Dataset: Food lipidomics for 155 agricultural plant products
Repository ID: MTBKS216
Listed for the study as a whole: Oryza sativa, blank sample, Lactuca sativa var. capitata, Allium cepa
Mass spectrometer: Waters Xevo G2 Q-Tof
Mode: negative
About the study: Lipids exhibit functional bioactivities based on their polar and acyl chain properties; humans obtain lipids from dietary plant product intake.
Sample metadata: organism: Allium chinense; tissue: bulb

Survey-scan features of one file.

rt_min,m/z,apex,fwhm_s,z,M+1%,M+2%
7.64,182.833,3.8e2,3,-,-,-
7.64,148.054,2.6e2,1,-,-,-
7.65,148.049,3.4e2,2,-,-,-
7.65,199.802,3.2e2,2,-,-,-
7.65,696.469,3.0e2,1,-,-,-
7.65,146.964,2.9e2,4,-,-,-
7.65,133.044,2.2e2,1,-,-,-
7.65,432.636,2.0e2,2,-,-,-
7.66,243.955,3.4e2,2,-,-,-
7.66,151.050,2.0e2,2,-,-,-
7.66,221.842,6.0e2,5,-,-,-
7.66,697.471,5.5e2,2,-,-,-
7.66,693.451,2.0e2,1,-,-,-
7.67,672.469,4.2e2,7,-,-,-
7.67,133.018,1.9e2,3,-,-,-
7.67,199.809,5.4e2,3,-,-,-
7.68,146.968,5.3e2,3,-,-,-
7.69,695.458,4.8e2,2,-,-,-
7.69,699.497,3.4e2,2,-,-,-
7.69,106.038,2.6e2,2,-,-,-
7.69,142.880,6.4e2,1,-,-,-
7.70,324.968,1.9e2,2,-,-,-
7.70,231.934,2.3e2,1,-,-,-
7.70,119.948,1.8e2,2,-,-,-
7.71,162.841,2.0e2,3,-,-,-
7.71,136.052,1.8e2,2,-,-,-
7.72,156.894,2.2e2,2,-,-,-
7.72,696.476,3.5e2,2,-,-,-
7.72,243.952,2.5e2,3,-,-,-
7.72,943.776,2.4e2,2,-,-,-
7.72,697.490,4.2e2,3,-,-,-
7.72,146.964,3.4e2,1,-,-,-
7.72,324.713,2.5e2,2,-,-,-
7.72,204.937,2.0e2,3,-,-,-
7.73,101.932,3.6e2,2,-,-,-
7.73,191.022,3.6e2,2,-,-,-
7.74,322.722,3.4e2,2,-,-,-
7.74,756.444,2.3e2,5,-,-,-
7.75,160.839,3.5e2,1,-,-,-
7.76,974.765,2.5e2,3,-,-,-
7.76,160.978,1.9e2,3,-,-,-
7.77,959.768,2.6e2,4,-,-,-
7.77,195.813,6.7e2,3,-,-,-
7.77,698.489,3.1e2,3,-,-,-
7.77,124.053,2.0e2,3,-,-,-
7.77,322.712,7.0e2,2,-,-,-
7.77,101.936,1.8e2,3,-,-,-
7.78,958.773,5.3e2,2,-,-,-
7.79,257.821,2.0e2,3,-,-,-
7.79,320.719,6.1e2,3,-,-,-
7.80,322.716,5.6e2,8,-,-,-
7.80,696.483,3.1e2,3,-,-,-
7.80,261.893,2.7e2,1,-,-,-
7.80,106.043,2.4e2,4,-,-,-
7.81,200.863,2.2e2,3,-,-,-
7.81,160.893,2.2e2,3,-,-,-
7.81,146.879,1.9e2,3,-,-,-
7.81,669.447,3.0e2,3,-,-,-
7.81,959.798,2.3e2,2,-,-,-
7.82,958.772,5.2e2,1,-,-,-
7.82,115.004,2.0e2,2,-,-,-
7.82,561.570,4.9e2,2,-,-,-
7.82,162.893,2.0e2,2,-,-,-
7.82,134.892,3.4e2,1,-,-,-
7.83,862.674,6.9e2,2,-,-,-
7.83,672.475,6.2e2,4,-,-,-
7.83,137.031,2.6e2,1,-,-,-
7.84,736.475,1.9e2,3,-,-,-
7.84,322.707,5.0e2,2,-,-,-
7.85,121.039,2.7e2,2,-,-,-
7.85,674.476,1.9e2,2,-,-,-
7.86,146.966,6.3e2,6,-,-,-
7.87,123.058,3.4e2,2,-,-,-
7.87,699.511,3.0e2,1,-,-,-
7.87,187.943,2.6e2,4,-,-,-
7.87,119.949,1.9e2,5,-,-,-
7.88,107.027,2.8e2,3,-,-,-
7.88,669.462,1.9e2,2,-,-,-
7.88,257.821,3.7e2,4,-,-,-
7.88,750.632,2.6e2,1,-,-,-
7.88,162.836,2.1e2,2,-,-,-
7.89,639.569,1.9e2,3,-,-,-
7.89,255.827,2.4e2,2,-,-,-
7.89,138.022,1.8e2,3,-,-,-
7.89,130.041,3.5e2,2,-,-,-
7.90,101.933,3.0e2,2,-,-,-
7.90,243.951,2.5e2,3,-,-,-
7.90,124.052,4.0e2,3,-,-,-
7.92,169.877,1.8e2,1,-,-,-
7.92,121.042,2.9e2,3,-,-,-
7.92,200.859,2.4e2,3,-,-,-
7.92,110.043,2.0e2,4,-,-,-
7.92,698.486,2.8e2,2,-,-,-
7.93,669.445,2.9e2,1,-,-,-
7.93,122.036,1.8e2,2,-,-,-
7.93,134.035,1.8e2,2,-,-,-
7.93,299.201,6.4e2,3,-,-,-
7.93,938.746,2.0e2,2,-,-,-
7.94,320.722,3.8e2,2,-,-,-
7.94,185.913,2.4e2,2,-,-,-
7.94,758.468,1.8e2,3,-,-,-
7.94,195.809,5.5e2,3,-,-,-
7.94,221.845,5.1e2,2,-,-,-
7.95,139.007,1.8e2,2,-,-,-
7.96,322.716,4.7e2,2,-,-,-
7.96,133.044,2.5e2,2,-,-,-
7.96,673.468,4.1e2,3,-,-,-
7.96,159.976,3.2e2,1,-,-,-
7.97,672.472,5.0e2,11,-,-,-
7.97,988.779,3.6e2,3,-,-,-
7.97,146.964,2.2e2,3,-,-,-
7.97,697.483,4.3e2,1,-,-,-
7.97,320.717,4.2e2,2,-,-,-
7.97,157.051,3.6e2,2,-,-,-
7.97,134.038,3.1e2,2,-,-,-
7.97,231.937,3.0e2,2,-,-,-
7.97,963.766,4.4e2,3,-,-,-
7.98,136.052,2.8e2,4,-,-,-
7.98,257.824,2.8e2,2,-,-,-
7.99,187.945,2.8e2,1,-,-,-
7.99,162.841,1.9e2,2,-,-,-
7.99,144.924,1.8e2,1,-,-,-
7.99,973.797,5.3e2,3,-,-,-
7.99,989.799,3.0e2,3,-,-,-
7.99,120.022,3.5e2,2,-,-,-
8.00,119.949,1.9e2,2,-,-,-
8.00,732.444,1.8e2,2,-,-,-
8.01,142.885,4.5e2,4,-,-,-
8.01,320.722,2.4e2,2,-,-,-
8.01,137.031,2.0e2,1,-,-,-
8.02,485.290,2.8e2,1,-,-,-
8.02,121.040,3.3e2,2,-,-,-
8.03,322.715,4.7e2,2,-,-,-
8.03,320.719,4.4e2,3,-,-,-
8.03,221.846,3.5e2,2,-,-,-
8.03,988.769,3.0e2,3,-,-,-
8.03,201.958,2.0e2,4,-,-,-
8.03,221.841,3.8e2,6,-,-,-
8.03,696.473,3.5e2,4,-,-,-
8.04,673.487,6.1e2,2,-,-,-
8.04,159.978,5.5e2,2,-,-,-
8.04,146.967,3.7e2,2,-,-,-
8.04,146.880,2.9e2,3,-,-,-
8.04,123.020,2.0e2,3,-,-,-
8.05,734.475,2.0e2,3,-,-,-
8.05,324.718,2.5e2,2,-,-,-
8.05,133.017,2.2e2,2,-,-,-
8.06,134.035,2.4e2,2,-,-,-
8.07,201.957,3.0e2,2,-,-,-
8.07,106.040,2.7e2,1,-,-,-
8.08,673.480,6.3e2,2,-,-,-
8.08,320.712,3.5e2,2,-,-,-
8.08,696.464,2.3e2,2,-,-,-
8.08,257.822,2.9e2,3,-,-,-
8.09,221.844,4.9e2,3,-,-,-
8.10,318.723,3.8e2,1,-,-,-
8.10,697.500,3.5e2,3,-,-,-
8.10,137.033,2.3e2,3,-,-,-
8.10,320.716,4.9e2,4,-,-,-
8.10,673.473,4.4e2,3,-,-,-
8.11,102.934,2.4e2,2,-,-,-
8.11,144.924,2.3e2,1,-,-,-
8.11,324.716,3.2e2,3,-,-,-
8.11,698.484,2.7e2,2,-,-,-
8.11,344.194,2.6e2,2,-,-,-
8.12,144.885,5.2e2,2,-,-,-
8.12,219.850,3.9e2,2,-,-,-
8.12,134.041,1.8e2,2,-,-,-
8.13,243.899,3.4e2,1,-,-,-
8.14,322.713,5.1e2,4,-,-,-
8.14,101.934,5.0e2,1,-,-,-
8.14,146.966,4.6e2,3,-,-,-
8.14,673.479,6.4e2,3,-,-,-
8.15,110.040,1.9e2,3,-,-,-
8.15,219.846,5.3e2,2,-,-,-
8.15,182.837,2.1e2,5,-,-,-
8.15,221.847,4.5e2,2,-,-,-
8.16,159.889,2.1e2,2,-,-,-
8.16,344.185,4.6e2,1,-,-,-
8.16,261.892,1.8e2,2,-,-,-
8.17,195.813,5.6e2,3,-,-,-
8.17,106.042,2.2e2,6,-,-,-
8.17,255.822,3.8e2,4,-,-,-
8.17,121.040,1.9e2,3,-,-,-
8.18,119.948,1.8e2,2,-,-,-
8.19,134.039,5.6e2,3,-,-,-
8.19,698.484,1.8e2,1,-,-,-
8.20,221.844,3.5e2,2,-,-,-
8.20,123.056,3.5e2,1,-,-,-
8.20,159.974,3.7e2,2,-,-,-
8.20,699.496,3.1e2,4,-,-,-
8.20,758.458,4.0e2,2,-,-,-
8.22,672.471,6.4e2,3,-,-,-
8.22,261.886,2.2e2,2,-,-,-
8.22,107.028,1.9e2,2,-,-,-
8.22,162.836,1.9e2,3,-,-,-
8.22,199.802,4.2e2,3,-,-,-
8.22,148.048,2.2e2,2,-,-,-
8.23,697.484,5.3e2,7,-,-,-
8.23,101.935,2.9e2,2,-,-,-
8.24,130.041,2.3e2,2,-,-,-
8.24,255.825,3.6e2,2,-,-,-
8.25,669.453,3.7e2,2,-,-,-
8.25,116.931,1.8e2,2,-,-,-
8.26,243.906,2.9e2,3,-,-,-
8.26,485.278,3.2e2,3,-,-,-
8.26,159.894,2.3e2,3,-,-,-
8.27,142.885,4.2e2,1,-,-,-
8.27,430.631,3.1e2,2,-,-,-
8.27,320.717,3.1e2,2,-,-,-
8.27,187.939,2.6e2,3,-,-,-
8.27,177.910,2.0e2,1,-,-,-
8.28,322.718,4.0e2,2,-,-,-
8.28,672.483,2.4e2,3,-,-,-
8.29,195.810,6.7e2,3,-,-,-
8.29,146.968,6.2e2,1,-,-,-
8.29,672.471,4.6e2,3,-,-,-
8.29,133.014,3.5e2,2,-,-,-
8.30,589.591,4.6e2,2,-,-,-
8.30,201.959,3.3e2,2,-,-,-
8.30,130.040,1.8e2,3,-,-,-
8.30,191.022,2.2e2,2,-,-,-
8.30,123.056,1.8e2,2,-,-,-
8.31,134.892,2.5e2,2,-,-,-
8.31,673.487,5.6e2,4,-,-,-
8.31,324.715,2.1e2,2,-,-,-
8.32,255.825,4.3e2,2,-,-,-
8.32,696.476,2.9e2,3,-,-,-
8.32,101.935,2.8e2,2,-,-,-
8.32,148.053,2.3e2,2,-,-,-
8.33,243.955,2.8e2,1,-,-,-
8.34,144.886,4.0e2,3,-,-,-
8.34,159.978,2.6e2,2,-,-,-
8.34,698.486,2.4e2,2,-,-,-
8.34,795.393,1.8e2,1,-,-,-
8.35,134.034,5.0e2,2,-,-,-
8.35,322.718,4.7e2,2,-,-,-
8.35,318.717,6.0e2,2,-,-,-
8.36,137.035,2.4e2,1,-,-,-
8.37,221.843,5.3e2,1,-,-,-
8.37,133.040,4.2e2,2,-,-,-
8.37,137.012,3.0e2,1,-,-,-
8.37,136.053,2.8e2,1,-,-,-
8.37,672.488,2.4e2,2,-,-,-
8.37,698.487,2.0e2,2,-,-,-
8.38,288.755,2.1e2,4,-,-,-
8.39,221.844,5.1e2,4,-,-,-
8.39,139.005,4.6e2,2,-,-,-
8.39,199.804,3.9e2,3,-,-,-
8.39,669.450,2.7e2,1,-,-,-
8.39,485.285,2.5e2,1,-,-,-
8.39,783.590,2.4e2,3,-,-,-
8.39,146.967,3.5e2,3,-,-,-
8.40,261.893,2.5e2,3,-,-,-
8.40,134.895,2.7e2,5,-,-,-
8.40,129.022,1.9e2,2,-,-,-
8.41,137.035,2.1e2,1,-,-,-
8.41,320.722,3.2e2,3,-,-,-
8.42,673.477,4.3e2,4,-,-,-
8.42,107.028,2.4e2,1,-,-,-
8.42,697.475,5.0e2,1,-,-,-
8.42,219.846,4.4e2,2,-,-,-
8.42,243.953,2.7e2,3,-,-,-
8.42,696.462,2.3e2,2,-,-,-
8.42,142.885,3.1e2,4,-,-,-
8.42,201.960,2.9e2,2,-,-,-
8.42,159.981,2.6e2,1,-,-,-
8.43,320.715,4.0e2,2,-,-,-
8.43,257.820,4.6e2,2,-,-,-
8.43,669.445,2.1e2,4,-,-,-
8.44,322.711,4.2e2,3,-,-,-
8.44,261.897,2.0e2,2,-,-,-
8.44,221.836,6.5e2,1,-,-,-
8.44,150.067,2.6e2,2,-,-,-
8.45,148.051,3.8e2,4,-,-,-
8.45,144.878,3.0e2,3,-,-,-
8.45,144.923,2.0e2,2,-,-,-
8.46,195.811,3.8e2,3,-,-,-
8.46,324.720,3.2e2,3,-,-,-
8.47,159.898,2.2e2,2,-,-,-
8.47,696.480,3.0e2,2,-,-,-
8.48,322.720,3.0e2,2,-,-,-
8.48,698.481,2.1e2,4,-,-,-
8.49,758.465,2.0e2,3,-,-,-
8.49,146.967,4.4e2,5,-,-,-
8.49,123.058,3.1e2,4,-,-,-
8.50,221.843,6.5e2,2,-,-,-
8.50,219.849,5.2e2,2,-,-,-
8.50,322.713,6.3e2,1,-,-,-
8.50,673.471,5.5e2,2,-,-,-
8.50,195.813,4.4e2,2,-,-,-
8.50,318.720,2.4e2,3,-,-,-
8.51,199.809,3.7e2,3,-,-,-
8.51,697.480,4.4e2,2,-,-,-
8.51,255.820,2.3e2,2,-,-,-
8.52,101.935,3.8e2,2,-,-,-
8.52,223.837,2.7e2,1,-,-,-
8.52,146.879,2.0e2,5,-,-,-
8.53,318.710,4.2e2,3,-,-,-
8.53,134.037,2.4e2,3,-,-,-
8.54,142.881,2.7e2,3,-,-,-
8.54,195.810,4.2e2,2,-,-,-
8.54,148.051,3.2e2,2,-,-,-
8.55,138.021,2.3e2,3,-,-,-
8.55,221.844,4.6e2,3,-,-,-
8.55,123.054,1.9e2,3,-,-,-
8.55,231.936,1.9e2,2,-,-,-
8.55,142.885,3.6e2,2,-,-,-
8.55,134.899,1.9e2,2,-,-,-
8.55,101.939,1.9e2,2,-,-,-
8.56,319.222,2.1e2,2,-,-,-
8.56,121.044,1.8e2,3,-,-,-
8.57,219.847,6.6e2,4,-,-,-
8.57,243.908,3.3e2,3,-,-,-
8.57,197.810,6.6e2,4,-,-,-
8.57,201.957,2.7e2,3,-,-,-
8.58,119.948,1.9e2,3,-,-,-
8.58,261.895,3.0e2,2,-,-,-
8.59,697.481,4.8e2,6,-,-,-
8.59,322.712,4.5e2,4,-,-,-
8.59,255.822,4.3e2,4,-,-,-
8.59,286.759,1.8e2,5,-,-,-
8.59,159.979,2.1e2,5,-,-,-
8.60,696.473,3.4e2,2,-,-,-
8.60,191.021,2.4e2,1,-,-,-
8.61,160.892,2.2e2,3,-,-,-
8.61,432.629,1.8e2,2,-,-,-
8.61,734.465,2.2e2,3,-,-,-
8.62,672.472,6.3e2,1,-,-,-
8.62,146.966,3.9e2,4,-,-,-
8.62,696.452,4.8e2,2,-,-,-
8.63,219.844,6.0e2,3,-,-,-
8.63,199.805,4.2e2,3,-,-,-
8.63,123.056,2.7e2,4,-,-,-
8.64,673.483,6.9e2,2,-,-,-
8.64,231.929,1.8e2,2,-,-,-
8.65,430.632,1.8e2,2,-,-,-
8.65,148.049,2.0e2,2,-,-,-
8.66,139.008,2.1e2,2,-,-,-
8.66,300.210,2.0e2,2,-,-,-
8.67,101.936,5.6e2,1,-,-,-
8.67,191.023,2.4e2,2,-,-,-
8.67,162.840,2.2e2,2,-,-,-
8.67,695.472,3.8e2,3,-,-,-
8.67,698.487,2.6e2,1,-,-,-
8.68,672.474,5.5e2,3,-,-,-
8.68,257.823,2.8e2,1,-,-,-
8.70,255.822,3.0e2,4,-,-,-
8.70,124.054,2.6e2,2,-,-,-
8.70,142.884,4.3e2,2,-,-,-
8.70,160.892,2.3e2,2,-,-,-
8.71,146.969,3.5e2,2,-,-,-
8.71,107.024,2.0e2,2,-,-,-
8.72,144.879,4.8e2,2,-,-,-
8.72,221.846,4.4e2,3,-,-,-
8.73,286.755,1.8e2,3,-,-,-
8.73,673.472,3.9e2,3,-,-,-
8.73,300.206,2.5e2,4,-,-,-
8.73,672.465,2.3e2,2,-,-,-
8.74,182.838,4.9e2,2,-,-,-
8.74,199.802,3.1e2,3,-,-,-
8.75,101.932,2.8e2,2,-,-,-
8.75,134.893,1.9e2,4,-,-,-
8.75,221.841,3.2e2,2,-,-,-
8.75,674.478,2.6e2,3,-,-,-
8.75,324.714,2.6e2,5,-,-,-
8.75,136.051,1.9e2,3,-,-,-
8.76,133.016,2.5e2,1,-,-,-
8.77,162.842,2.7e2,3,-,-,-
8.77,148.054,2.2e2,2,-,-,-
8.77,146.966,5.5e2,2,-,-,-
8.78,243.895,2.1e2,3,-,-,-
8.78,696.478,2.9e2,3,-,-,-
8.78,344.192,2.0e2,2,-,-,-
8.78,697.487,5.0e2,1,-,-,-
8.78,106.039,1.9e2,2,-,-,-
8.79,673.485,3.8e2,3,-,-,-
8.79,195.810,4.9e2,3,-,-,-
8.79,669.450,2.7e2,1,-,-,-
8.80,320.724,6.7e2,2,-,-,-
8.80,137.036,3.4e2,2,-,-,-
8.80,197.809,6.1e2,6,-,-,-
8.80,101.937,2.1e2,2,-,-,-
8.80,699.513,2.0e2,2,-,-,-
8.81,299.203,6.5e2,9,-,-,-
8.81,199.806,4.0e2,3,-,-,-
8.81,322.716,6.1e2,3,-,-,-
8.81,159.977,3.4e2,3,-,-,-
8.82,124.053,2.4e2,4,-,-,-
8.82,672.468,5.9e2,4,-,-,-
8.82,169.045,1.9e2,2,-,-,-
8.83,699.486,2.3e2,2,-,-,-
8.83,673.479,3.6e2,2,-,-,-
8.83,231.935,2.3e2,2,-,-,-
8.83,221.845,5.3e2,2,-,-,-
8.85,195.814,5.8e2,2,-,-,-
8.85,144.882,5.7e2,11,-,-,-
8.85,669.451,2.0e2,3,-,-,-
8.86,142.882,3.6e2,3,-,-,-
8.86,138.021,2.9e2,2,-,-,-
